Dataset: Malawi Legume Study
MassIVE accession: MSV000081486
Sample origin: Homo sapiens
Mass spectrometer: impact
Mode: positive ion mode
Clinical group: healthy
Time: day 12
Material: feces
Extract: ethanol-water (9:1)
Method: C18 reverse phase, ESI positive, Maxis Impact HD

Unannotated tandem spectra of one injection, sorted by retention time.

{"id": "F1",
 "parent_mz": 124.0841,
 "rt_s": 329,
 "mz_array": [84.960, 116.978, 124.087],
 "intensity_array": [8, 7, 100]}

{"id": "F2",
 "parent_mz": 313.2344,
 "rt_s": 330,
 "mz_array": [105.031, 149.060, 313.237],
 "intensity_array": [7, 100, 50]}

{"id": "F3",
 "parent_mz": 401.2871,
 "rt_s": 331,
 "mz_array": [85.029, 115.960, 156.064, 177.018, 186.929, 194.931, 223.939, 253.265, 280.049, 306.282, 324.285, 326.303, 326.862, 348.259, 348.293, 354.287, 362.008, 366.180, 366.310, 368.976, 375.421, 383.220, 384.314, 385.314, 399.262, 399.301, 399.340, 401.286],
 "intensity_array": [9, 5, 5, 6, 4, 5, 7, 5, 5, 16, 6, 7, 6, 6, 6, 6, 7, 5, 10, 5, 5, 5, 21, 13, 12, 17, 10, 100]}

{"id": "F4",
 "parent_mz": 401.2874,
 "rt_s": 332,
 "mz_array": [97.098, 110.063, 115.962, 139.006, 149.057, 179.000, 181.085, 199.065, 264.158, 306.288, 324.993, 345.987, 348.286, 354.013, 354.297, 366.304, 367.290, 368.306, 377.002, 378.007, 384.025, 384.311, 385.337, 386.332, 399.067, 399.308, 399.671, 401.287],
 "intensity_array": [6, 4, 5, 6, 9, 6, 4, 6, 4, 16, 5, 4, 4, 5, 4, 5, 5, 5, 4, 4, 4, 35, 5, 6, 6, 23, 4, 100]}

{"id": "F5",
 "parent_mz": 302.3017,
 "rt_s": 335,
 "mz_array": [81.074, 83.084, 93.068, 95.044, 96.089, 97.068, 109.102, 114.950, 188.104, 197.083, 213.967, 232.992, 239.130, 249.251, 251.255, 252.274, 254.271, 256.142, 264.276, 265.262, 282.279, 283.282, 284.222, 284.295, 285.067, 285.303, 286.320, 300.281],
 "intensity_array": [7, 7, 8, 9, 9, 7, 7, 5, 9, 9, 7, 8, 7, 6, 6, 24, 8, 6, 7, 6, 100, 29, 6, 55, 6, 10, 7, 14]}

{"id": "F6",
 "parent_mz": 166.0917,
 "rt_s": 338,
 "mz_array": [80.946, 84.047, 84.959, 85.026, 102.971, 120.977, 124.085, 125.090, 138.991, 143.995, 148.093, 155.062, 166.095],
 "intensity_array": [7, 7, 48, 5, 8, 6, 100, 6, 8, 10, 6, 8, 79]}

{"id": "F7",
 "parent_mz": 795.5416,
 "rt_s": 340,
 "mz_array": [145.050, 184.075, 196.871, 197.021, 206.965, 225.161, 286.046, 288.061, 315.043, 343.274, 358.833, 417.086, 449.552, 475.143, 500.936, 538.522, 629.775, 663.017, 713.216, 720.033, 721.228, 726.011, 727.967, 775.585, 783.367, 791.611, 792.591, 795.545],
 "intensity_array": [4, 6, 3, 4, 2, 3, 3, 3, 4, 3, 3, 3, 4, 3, 2, 8, 3, 4, 3, 3, 4, 2, 3, 3, 3, 3, 5, 100]}

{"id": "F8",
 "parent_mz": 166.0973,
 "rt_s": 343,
 "mz_array": [84.044, 84.959, 85.964, 123.083, 124.087, 125.069, 125.087, 125.988, 143.995, 153.196, 154.045, 162.007, 166.096],
 "intensity_array": [4, 16, 5, 6, 100, 11, 4, 12, 4, 7, 9, 4, 98]}

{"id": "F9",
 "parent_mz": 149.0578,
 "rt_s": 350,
 "mz_array": [105.034, 131.928, 149.060],
 "intensity_array": [31, 4, 100]}

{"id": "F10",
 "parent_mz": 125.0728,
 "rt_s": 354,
 "mz_array": [80.051, 83.088, 84.045, 101.985],
 "intensity_array": [100, 77, 88, 65]}

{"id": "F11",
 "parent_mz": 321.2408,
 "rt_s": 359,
 "mz_array": [107.959, 117.994, 136.932, 175.147, 178.012, 181.163, 195.028, 195.069, 214.056, 228.974, 246.995, 260.060, 263.240, 273.905, 302.192, 319.230, 321.239],
 "intensity_array": [4, 5, 7, 6, 8, 4, 4, 6, 6, 5, 6, 6, 11, 4, 6, 6, 100]}

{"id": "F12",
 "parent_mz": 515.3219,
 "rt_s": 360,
 "mz_array": [118.131, 157.028, 175.132, 184.073, 185.044, 193.117, 200.082, 201.086, 214.118, 222.900, 224.920, 245.150, 251.094, 299.152, 340.029, 340.916, 374.231, 439.293, 444.975, 452.820, 467.714, 467.946, 488.976, 501.314, 512.438, 513.178, 513.297, 515.319],
 "intensity_array": [8, 5, 8, 9, 7, 6, 6, 5, 4, 4, 5, 7, 7, 5, 6, 5, 6, 4, 6, 7, 5, 9, 5, 5, 7, 6, 7, 100]}

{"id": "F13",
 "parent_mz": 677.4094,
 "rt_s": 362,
 "mz_array": [146.995, 185.078, 195.034, 262.889, 286.072, 308.037, 336.293, 337.104, 345.242, 364.311, 365.096, 365.136, 366.140, 368.041, 437.943, 446.672, 510.204, 519.997, 530.124, 573.372, 612.350, 631.410, 642.056, 656.044, 659.491, 675.421, 675.515, 677.419],
 "intensity_array": [5, 6, 7, 6, 6, 6, 6, 46, 5, 6, 7, 100, 24, 5, 7, 10, 6, 5, 5, 6, 5, 8, 6, 8, 6, 8, 7, 84]}

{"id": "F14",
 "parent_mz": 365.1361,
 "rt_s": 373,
 "mz_array": [98.067, 117.090, 231.000, 243.047, 243.094, 269.088, 276.237, 301.221, 363.292, 365.134],
 "intensity_array": [4, 5, 4, 3, 8, 3, 3, 3, 3, 100]}

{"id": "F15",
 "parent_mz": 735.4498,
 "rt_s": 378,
 "mz_array": [89.061, 104.112, 128.077, 156.130, 183.067, 184.074, 292.971, 293.219, 311.135, 337.115, 339.159, 363.181, 371.080, 374.115, 381.251, 391.239, 437.202, 491.118, 547.315, 554.148, 563.513, 594.197, 631.400, 636.143, 690.454, 732.574, 733.538, 735.453],
 "intensity_array": [6, 8, 5, 4, 5, 13, 6, 5, 5, 10, 5, 5, 6, 5, 5, 5, 6, 5, 5, 5, 5, 6, 6, 8, 20, 7, 5, 100]}

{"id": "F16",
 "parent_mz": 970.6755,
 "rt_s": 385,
 "mz_array": [104.109, 119.087, 123.079, 132.079, 134.995, 176.918, 186.044, 230.997, 259.154, 264.266, 265.281, 315.337, 331.885, 340.131, 364.239, 383.168, 392.871, 425.881, 460.259, 482.868, 509.169, 554.093, 591.001, 853.092, 910.845, 922.189, 956.780, 970.682],
 "intensity_array": [22, 28, 22, 38, 24, 24, 23, 23, 23, 28, 31, 34, 37, 31, 24, 25, 29, 24, 28, 24, 34, 33, 22, 24, 25, 25, 31, 100]}

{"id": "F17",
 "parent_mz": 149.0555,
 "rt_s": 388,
 "mz_array": [80.949, 105.035, 109.076, 121.027],
 "intensity_array": [14, 100, 22, 12]}

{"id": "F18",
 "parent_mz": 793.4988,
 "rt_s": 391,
 "mz_array": [162.090, 168.029, 168.076, 220.997, 247.094, 249.051, 267.885, 283.025, 304.910, 305.981, 337.109, 338.102, 355.284, 422.831, 501.976, 509.215, 523.128, 538.519, 581.929, 594.178, 595.225, 649.938, 688.093, 747.489, 748.503, 789.527, 789.584, 793.490],
 "intensity_array": [8, 9, 10, 9, 9, 9, 10, 11, 8, 10, 16, 17, 9, 8, 10, 8, 12, 10, 9, 13, 9, 10, 9, 22, 21, 11, 8, 100]}

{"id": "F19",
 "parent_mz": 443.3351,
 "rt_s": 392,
 "mz_array": [93.071, 119.024, 135.115, 147.116, 189.047, 203.172, 206.101, 223.195, 225.902, 229.014, 229.081, 245.138, 272.122, 280.957, 314.944, 353.188, 353.980, 365.351, 381.276, 386.181, 408.016, 425.323, 443.336],
 "intensity_array": [4, 7, 4, 6, 4, 4, 6, 4, 3, 5, 6, 9, 7, 6, 3, 3, 5, 4, 4, 4, 4, 4, 100]}

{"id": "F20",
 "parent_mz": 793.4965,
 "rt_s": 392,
 "mz_array": [140.073, 161.003, 203.132, 250.937, 278.244, 307.115, 337.103, 351.249, 367.326, 375.223, 419.305, 468.330, 485.246, 497.254, 511.927, 538.532, 547.187, 734.836, 745.777, 747.496, 748.480, 750.063, 755.290, 777.873, 790.330, 790.550, 790.599, 793.492],
 "intensity_array": [11, 8, 8, 6, 8, 8, 8, 12, 7, 7, 6, 7, 7, 8, 7, 9, 6, 6, 7, 10, 9, 7, 8, 6, 7, 11, 6, 100]}

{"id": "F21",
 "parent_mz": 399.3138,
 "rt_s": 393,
 "mz_array": [97.101, 139.080, 168.974, 201.071, 205.122, 213.950, 216.028, 239.085, 245.220, 271.936, 278.218, 283.277, 297.934, 307.153, 317.047, 339.255, 345.152, 355.232, 397.184, 397.213, 399.308],
 "intensity_array": [3, 4, 3, 2, 4, 3, 3, 3, 3, 3, 3, 3, 2, 2, 2, 5, 3, 3, 2, 5, 100]}

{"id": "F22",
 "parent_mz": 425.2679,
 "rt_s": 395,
 "mz_array": [95.084, 128.956, 144.108, 152.998, 154.016, 162.985, 180.994, 181.165, 198.998, 207.185, 219.097, 226.956, 227.146, 239.146, 242.996, 253.135, 284.189, 288.922, 293.938, 296.989, 311.121, 379.321, 409.329, 422.260, 422.749, 423.258, 425.273],
 "intensity_array": [3, 3, 2, 4, 5, 2, 4, 4, 4, 4, 3, 6, 3, 4, 2, 3, 3, 5, 4, 4, 3, 2, 2, 2, 5, 5, 100]}

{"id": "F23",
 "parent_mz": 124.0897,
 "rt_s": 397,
 "mz_array": [83.060, 84.041, 84.961, 124.087],
 "intensity_array": [3, 2, 3, 100]}

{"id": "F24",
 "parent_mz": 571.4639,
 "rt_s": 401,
 "mz_array": [89.057, 97.063, 113.133, 133.088, 136.007, 146.080, 177.112, 195.127, 202.001, 203.023, 216.928, 313.274, 327.242, 365.138, 371.233, 371.326, 371.891, 378.217, 421.203, 528.127, 537.304, 550.379, 553.427, 554.441, 555.293, 557.281, 568.414, 569.236],
 "intensity_array": [28, 22, 20, 40, 16, 21, 34, 15, 17, 17, 16, 100, 17, 26, 95, 22, 15, 17, 21, 18, 16, 21, 21, 21, 39, 15, 19, 17]}

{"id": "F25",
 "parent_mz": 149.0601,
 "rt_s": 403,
 "mz_array": [105.035, 149.060],
 "intensity_array": [15, 100]}

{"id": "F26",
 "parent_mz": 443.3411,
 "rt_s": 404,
 "mz_array": [90.977, 95.090, 98.966, 170.138, 183.058, 229.068, 299.712, 337.203, 339.208, 341.182, 353.174, 360.994, 376.023, 377.269, 397.228, 399.785, 409.311, 411.225, 421.298, 441.316, 441.382, 443.337],
 "intensity_array": [3, 2, 1, 2, 2, 1, 1, 1, 1, 1, 1, 2, 1, 11, 1, 1, 1, 2, 1, 3, 2, 100]}

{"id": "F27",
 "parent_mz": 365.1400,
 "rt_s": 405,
 "mz_array": [136.089, 159.971, 163.020, 163.115, 195.114, 206.061, 243.099, 244.034, 244.080, 248.297, 251.052, 277.210, 280.262, 284.105, 307.179, 324.250, 329.055, 363.165, 365.136],
 "intensity_array": [3, 3, 2, 4, 3, 2, 4, 2, 3, 3, 3, 2, 2, 2, 3, 3, 2, 3, 100]}

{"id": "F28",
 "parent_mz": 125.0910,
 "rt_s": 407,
 "mz_array": [84.958, 102.975],
 "intensity_array": [100, 59]}

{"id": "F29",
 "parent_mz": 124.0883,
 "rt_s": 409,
 "mz_array": [81.068, 82.972, 84.039, 97.076, 124.088],
 "intensity_array": [2, 3, 2, 3, 100]}

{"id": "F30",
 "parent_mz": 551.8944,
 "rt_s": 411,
 "mz_array": [117.093, 117.997, 119.076, 121.061, 127.039, 151.055, 202.007, 215.144, 239.169, 274.117, 296.188, 311.151, 328.320, 337.105, 366.202, 387.972, 398.272, 446.331, 455.372, 487.354, 494.394, 505.344, 510.431, 513.191, 526.991, 543.378, 549.296, 549.367],
 "intensity_array": [100, 58, 38, 29, 45, 46, 32, 49, 40, 28, 28, 28, 43, 58, 34, 34, 43, 29, 35, 35, 45, 31, 32, 38, 46, 37, 57, 46]}

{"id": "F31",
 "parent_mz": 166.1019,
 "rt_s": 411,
 "mz_array": [84.961, 123.035, 123.086, 124.042, 124.088, 125.087, 126.077, 151.015, 156.073],
 "intensity_array": [20, 5, 8, 8, 100, 25, 9, 4, 10]}

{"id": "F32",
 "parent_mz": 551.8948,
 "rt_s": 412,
 "mz_array": [104.107, 117.086, 125.003, 161.136, 175.136, 176.139, 198.983, 233.176, 244.164, 251.188, 272.942, 273.701, 277.114, 304.922, 310.963, 337.103, 338.106, 365.139, 367.432, 368.856, 381.224, 404.304, 431.046, 475.027, 535.421, 544.402, 549.360, 550.373],
 "intensity_array": [53, 85, 40, 64, 43, 40, 55, 38, 42, 40, 36, 100, 43, 42, 38, 36, 40, 38, 60, 36, 36, 55, 42, 43, 58, 77, 43, 83]}

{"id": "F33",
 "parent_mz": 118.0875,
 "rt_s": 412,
 "mz_array": [117.058, 118.085, 118.123],
 "intensity_array": [4, 100, 23]}

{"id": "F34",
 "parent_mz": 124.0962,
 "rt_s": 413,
 "mz_array": [82.064, 83.059, 107.064],
 "intensity_array": [50, 100, 87]}

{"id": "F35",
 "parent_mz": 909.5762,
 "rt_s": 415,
 "mz_array": [145.082, 147.018, 177.115, 210.090, 229.149, 249.026, 287.000, 289.089, 337.099, 403.229, 435.110, 438.953, 461.215, 481.245, 510.010, 569.129, 577.239, 612.379, 623.277, 688.560, 748.509, 820.319, 863.593, 867.661, 905.625, 906.636, 907.637, 909.575],
 "intensity_array": [8, 7, 8, 12, 7, 7, 7, 7, 9, 10, 7, 7, 8, 7, 11, 8, 9, 7, 9, 9, 9, 7, 11, 10, 10, 9, 14, 100]}

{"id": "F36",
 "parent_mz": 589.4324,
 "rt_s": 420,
 "mz_array": [104.993, 135.004, 175.948, 180.104, 192.077, 235.070, 251.994, 299.153, 303.172, 310.306, 343.166, 349.958, 372.231, 393.217, 399.203, 409.200, 452.234, 456.782, 460.362, 522.010, 540.902, 541.944, 550.567, 554.341, 586.460, 589.432],
 "intensity_array": [5, 8, 7, 6, 7, 6, 8, 5, 12, 6, 27, 10, 8, 6, 6, 7, 8, 7, 8, 6, 5, 6, 6, 6, 9, 100]}

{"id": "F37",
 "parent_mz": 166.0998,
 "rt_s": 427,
 "mz_array": [80.948, 84.048, 85.040, 99.916, 107.061, 109.000, 123.083, 124.087, 124.132, 125.072, 126.077, 127.044, 148.084, 151.013, 166.099],
 "intensity_array": [7, 6, 8, 9, 7, 5, 4, 100, 7, 5, 5, 8, 24, 5, 99]}

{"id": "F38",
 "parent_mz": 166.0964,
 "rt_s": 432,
 "mz_array": [81.042, 82.935, 84.962, 116.973, 124.088, 125.089, 136.105, 148.060, 148.086, 151.014, 166.100],
 "intensity_array": [10, 5, 6, 6, 74, 23, 9, 8, 7, 9, 100]}

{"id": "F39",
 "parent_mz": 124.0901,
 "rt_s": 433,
 "mz_array": [83.060, 107.058, 124.088],
 "intensity_array": [2, 1, 100]}

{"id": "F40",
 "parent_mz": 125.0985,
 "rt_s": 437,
 "mz_array": [84.958, 107.067, 111.998, 120.970, 123.092],
 "intensity_array": [46, 100, 94, 57, 51]}

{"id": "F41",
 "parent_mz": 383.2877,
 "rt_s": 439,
 "mz_array": [80.947, 93.071, 96.055, 111.119, 128.108, 129.048, 133.076, 137.029, 145.125, 184.081, 195.035, 251.182, 291.274, 307.147, 317.334, 322.175, 332.223, 344.983, 349.208, 366.290, 378.877],
 "intensity_array": [51, 54, 78, 59, 76, 73, 51, 51, 68, 46, 57, 81, 78, 46, 46, 49, 43, 78, 100, 62, 51]}

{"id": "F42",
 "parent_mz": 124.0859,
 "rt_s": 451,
 "mz_array": [82.066, 83.062, 124.088],
 "intensity_array": [1, 3, 100]}

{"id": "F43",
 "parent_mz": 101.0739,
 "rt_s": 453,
 "mz_array": [76.933, 83.086, 98.008, 101.071],
 "intensity_array": [4, 7, 14, 100]}

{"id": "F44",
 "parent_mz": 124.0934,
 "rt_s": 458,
 "mz_array": [84.047, 106.065, 107.059, 115.966],
 "intensity_array": [63, 61, 100, 76]}

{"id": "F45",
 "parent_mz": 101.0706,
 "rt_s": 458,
 "mz_array": [83.086, 97.010, 98.008, 101.073],
 "intensity_array": [27, 11, 13, 100]}

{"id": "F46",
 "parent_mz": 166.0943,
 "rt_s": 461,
 "mz_array": [84.044, 96.081, 108.080, 123.094, 124.088, 125.075, 125.088, 134.988, 135.105, 144.982, 166.097],
 "intensity_array": [4, 3, 5, 8, 59, 9, 9, 4, 4, 3, 100]}

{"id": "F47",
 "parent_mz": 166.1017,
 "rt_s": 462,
 "mz_array": [107.066, 124.088, 125.073, 125.088, 126.071, 147.091, 150.020, 166.099],
 "intensity_array": [7, 100, 12, 11, 3, 4, 3, 68]}

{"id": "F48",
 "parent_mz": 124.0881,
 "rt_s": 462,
 "mz_array": [83.059, 97.062, 107.060, 116.970, 124.088],
 "intensity_array": [2, 1, 1, 1, 100]}

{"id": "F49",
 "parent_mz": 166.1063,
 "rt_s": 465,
 "mz_array": [82.025, 83.063, 85.037, 107.086, 123.093, 124.088, 125.078, 126.118, 139.086, 148.087, 149.083],
 "intensity_array": [5, 3, 5, 5, 4, 100, 10, 4, 5, 7, 6]}

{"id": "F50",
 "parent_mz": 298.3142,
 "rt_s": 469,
 "mz_array": [85.027, 157.128, 162.115, 164.001, 181.084, 182.894, 219.038, 252.878, 256.107, 256.269, 261.221, 298.311],
 "intensity_array": [5, 6, 5, 3, 4, 3, 3, 5, 3, 4, 4, 100]}

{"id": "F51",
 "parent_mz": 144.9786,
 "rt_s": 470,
 "mz_array": [85.042, 85.078, 87.019, 121.968, 131.966],
 "intensity_array": [6, 6, 8, 100, 10]}
